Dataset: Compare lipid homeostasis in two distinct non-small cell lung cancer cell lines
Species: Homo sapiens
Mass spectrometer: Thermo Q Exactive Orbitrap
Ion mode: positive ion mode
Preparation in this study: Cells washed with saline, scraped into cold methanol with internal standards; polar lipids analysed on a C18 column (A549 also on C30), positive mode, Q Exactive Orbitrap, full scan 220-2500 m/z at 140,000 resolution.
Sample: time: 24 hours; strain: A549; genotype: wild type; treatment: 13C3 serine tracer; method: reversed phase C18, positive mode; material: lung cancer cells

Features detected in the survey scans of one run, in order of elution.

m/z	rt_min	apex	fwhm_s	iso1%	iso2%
854.579	10.86	6.2e5	6	-	-
1285.809	10.86	5.6e5	6	63	52
993.504	10.86	3.8e5	4	80	-
960.530	10.86	3.1e5	6	113	-
734.567	10.86	2.8e5	10	62	-
261.088	10.86	2.6e5	48	-	-
1247.826	10.86	2.3e5	6	-	-
875.618	10.86	2.0e5	4	-	-
881.511	10.88	2.0e6	7	54	-
982.513	10.88	5.6e5	8	122	-
742.656	10.88	5.1e5	9	66	-
388.354	10.88	5.0e5	6	-	-
367.320	10.88	2.8e5	9	-	-
796.583	10.88	2.5e5	7	-	-
810.680	10.88	2.3e5	6	-	-
663.480	10.88	2.0e5	5	-	-
366.372	10.89	1.7e6	6	26	-
788.586	10.89	1.3e6	7	48	20
793.541	10.89	7.4e5	6	-	-
823.566	10.89	2.9e5	12	-	-
943.526	10.89	2.6e5	6	-	-
772.614	10.89	2.4e5	10	-	-
639.534	10.90	2.4e6	8	62	-
596.244	10.90	1.3e6	4	-	-
921.545	10.90	9.7e5	7	60	-
899.564	10.90	6.1e5	7	58	-
893.551	10.90	5.6e5	7	56	-
839.554	10.90	4.8e5	7	-	-
414.430	10.90	4.2e5	10	-	-
1465.055	10.90	3.3e5	22	57	-
641.302	10.90	3.3e5	4	-	-
916.590	10.90	3.2e5	6	-	-
565.518	10.90	2.9e5	9	-	-
549.523	10.90	2.4e5	3	-	-
902.888	10.90	2.0e5	7	-	-
776.579	10.92	1.5e6	9	43	11
611.539	10.92	1.3e6	6	38	-
781.498	10.92	1.0e6	6	-	-
871.569	10.92	6.9e5	5	56	-
340.004	10.92	6.7e5	4	-	-
239.236	10.92	4.8e5	5	-	-
692.463	10.92	3.3e5	3	-	-
411.326	10.92	2.1e5	49	-	-
808.550	10.92	2.0e5	18	-	-
919.944	10.92	1.9e5	17	-	-
805.544	10.93	1.2e6	6	-	-
650.510	10.93	5.9e5	6	-	-
549.381	10.93	3.5e5	30	-	-
828.536	10.93	3.2e5	8	-	-
851.454	10.93	2.8e5	3	-	-
760.512	10.93	2.5e5	19	-	-
885.672	10.93	2.0e5	12	-	-
756.516	10.93	1.9e5	7	-	-
793.495	10.95	2.5e6	5	42	13
749.531	10.95	2.0e6	6	54	-
766.561	10.95	1.6e6	4	48	-
535.365	10.95	1.2e6	52	43	-
671.607	10.95	5.9e5	6	42	-
1046.659	10.95	5.8e5	4	68	51
1024.677	10.95	4.5e5	5	60	-
787.484	10.95	3.5e5	3	-	-
695.443	10.95	3.4e5	7	-	-
750.563	10.95	3.0e5	9	63	-
546.487	10.96	2.0e6	19	40	-
668.463	10.96	1.4e6	6	44	-
739.516	10.96	8.5e5	12	-	-
575.358	10.96	5.5e5	55	-	-
722.510	10.96	4.2e5	12	-	-
598.485	10.96	3.9e5	3	-	-
965.486	10.96	3.3e5	5	-	-
568.469	10.96	3.1e5	7	-	-
656.508	10.96	3.1e5	5	-	-
679.448	10.96	3.0e5	3	-	-
799.523	10.96	2.7e5	4	-	-
850.593	10.96	2.3e5	7	-	-
516.208	10.96	2.2e5	29	-	-
880.590	10.97	1.8e6	8	47	-
784.462	10.97	7.3e5	3	-	-
751.517	10.97	4.8e5	15	-	-
777.538	10.97	4.5e5	12	-	-
819.558	10.99	2.5e6	5	50	-
699.539	10.99	1.9e6	4	-	-
469.364	10.99	1.5e6	4	33	-
712.525	10.99	1.4e6	6	48	-
955.527	10.99	1.2e6	4	63	-
808.508	10.99	1.1e6	6	-	-
750.503	10.99	9.7e5	9	-	-
742.477	10.99	5.6e5	11	-	-
637.307	10.99	5.3e5	4	-	-
801.533	10.99	3.0e5	5	-	-
617.540	10.99	2.3e5	3	-	-
470.331	10.99	2.0e5	9	-	-
826.593	11.00	4.6e5	21	-	-
901.517	11.00	4.1e5	5	-	-
989.485	11.00	3.2e5	3	-	-
721.584	11.02	1.3e6	5	46	-
774.562	11.02	1.1e6	8	-	-
798.561	11.02	8.2e5	12	62	-
1772.097	11.02	5.8e5	7	133	-
729.596	11.02	5.0e5	6	-	-
550.518	11.02	3.9e5	3	-	-
905.898	11.02	3.5e5	31	-	-
688.526	11.02	3.3e5	10	-	-
918.941	11.02	2.2e5	8	-	-
265.252	11.02	2.1e5	19	-	-
806.552	11.03	1.5e6	12	49	-
662.474	11.03	9.7e5	9	51	-
1818.080	11.03	9.6e5	8	116	99
490.417	11.03	7.1e5	45	-	-
796.547	11.03	6.3e5	14	-	-
760.547	11.03	5.8e5	8	65	-
764.573	11.03	5.0e5	10	-	-
1750.117	11.03	4.2e5	3	-	-
1487.036	11.03	4.0e5	21	-	-
906.537	11.03	3.9e5	5	161	-
911.918	11.03	3.4e5	14	-	-
893.858	11.03	3.3e5	9	-	-
411.346	11.03	3.2e5	22	-	-
739.375	11.03	2.9e5	7	-	-
355.283	11.03	1.8e5	10	-	-
475.399	11.05	2.6e6	96	-	-
802.594	11.05	2.0e6	7	55	21
924.269	11.05	1.6e6	4	81	64
427.377	11.05	1.4e6	5	31	-
603.291	11.05	1.2e6	7	55	-
361.273	11.05	1.1e6	6	-	-
946.610	11.05	9.9e5	5	50	-
772.547	11.05	9.2e5	7	50	-
269.226	11.05	7.8e5	6	-	-
601.485	11.05	6.6e5	32	-	-
984.878	11.05	6.0e5	24	42	-
502.291	11.05	5.4e5	6	-	-
907.904	11.05	5.4e5	22	59	50
565.312	11.05	4.6e5	4	-	-
661.616	11.05	4.1e5	7	-	-
880.715	11.05	4.1e5	9	-	-
1842.071	11.05	3.8e5	9	-	-
474.415	11.05	3.8e5	19	-	-
683.654	11.05	3.5e5	15	-	-
1675.079	11.05	2.7e5	6	-	-
1461.860	11.05	2.6e5	9	-	-
638.571	11.05	2.2e5	4	-	-
760.583	11.05	2.1e5	21	-	-
780.540	11.06	2.2e6	10	53	-
738.504	11.06	1.3e6	5	-	-
869.553	11.06	1.2e6	6	58	-
717.525	11.06	1.1e6	19	34	-
824.577	11.06	9.6e5	17	-	-
676.528	11.06	7.0e5	8	-	-
822.562	11.06	6.6e5	9	-	-
999.869	11.06	6.3e5	6	62	-
1653.095	11.06	5.7e5	6	-	-
736.582	11.06	5.3e5	4	-	-
679.447	11.06	4.5e5	4	-	-
848.577	11.06	4.0e5	27	-	-
848.769	11.06	2.9e5	27	-	-
559.492	11.06	2.7e5	16	-	-
851.780	11.06	2.6e5	15	-	-
329.004	11.06	1.9e5	12	-	-
667.561	11.07	1.2e6	7	53	-
493.428	11.07	8.0e5	34	-	-
449.359	11.07	5.7e5	6	-	-
672.539	11.07	4.0e5	19	-	-
806.722	11.07	3.4e5	15	-	-
1386.297	11.07	3.1e5	4	-	-
331.248	11.07	2.4e5	38	-	-
719.568	11.09	1.7e6	5	49	-
763.568	11.09	7.2e5	6	-	-
594.485	11.09	5.4e5	6	-	-
1602.137	11.09	5.0e5	3	-	-
209.011	11.09	4.4e5	124	-	-
852.552	11.09	4.4e5	3	48	-
1674.073	11.09	4.2e5	7	-	-
533.883	11.09	2.2e5	9	-	-
327.007	11.09	2.0e5	4	-	-
674.582	11.10	2.5e6	5	-	-
692.592	11.10	2.5e6	5	-	-
531.546	11.10	2.3e6	6	41	-
1408.174	11.10	1.6e6	4	95	39
398.341	11.10	8.0e5	16	-	-
271.312	11.10	7.7e5	5	-	-
495.526	11.10	6.2e5	5	-	-
1419.096	11.10	5.3e5	3	-	-
1841.063	11.10	4.2e5	8	-	-
662.570	11.10	3.9e5	6	-	-
751.649	11.10	3.6e5	3	-	-
602.488	11.10	3.1e5	26	-	-
913.924	11.10	2.0e5	12	-	-
875.563	11.12	8.6e5	6	51	-
512.530	11.12	5.9e5	6	-	-
795.550	11.12	5.3e5	7	-	-
891.851	11.12	2.7e5	14	-	-
368.424	11.12	2.7e5	9	-	-
897.545	11.13	1.7e6	6	62	-
873.545	11.13	7.7e5	6	37	-
989.485	11.13	5.5e5	6	-	-
901.885	11.13	2.4e5	7	-	-
655.556	11.15	2.1e6	7	-	-
716.521	11.15	2.0e6	20	-	-
800.518	11.15	1.9e6	7	50	-
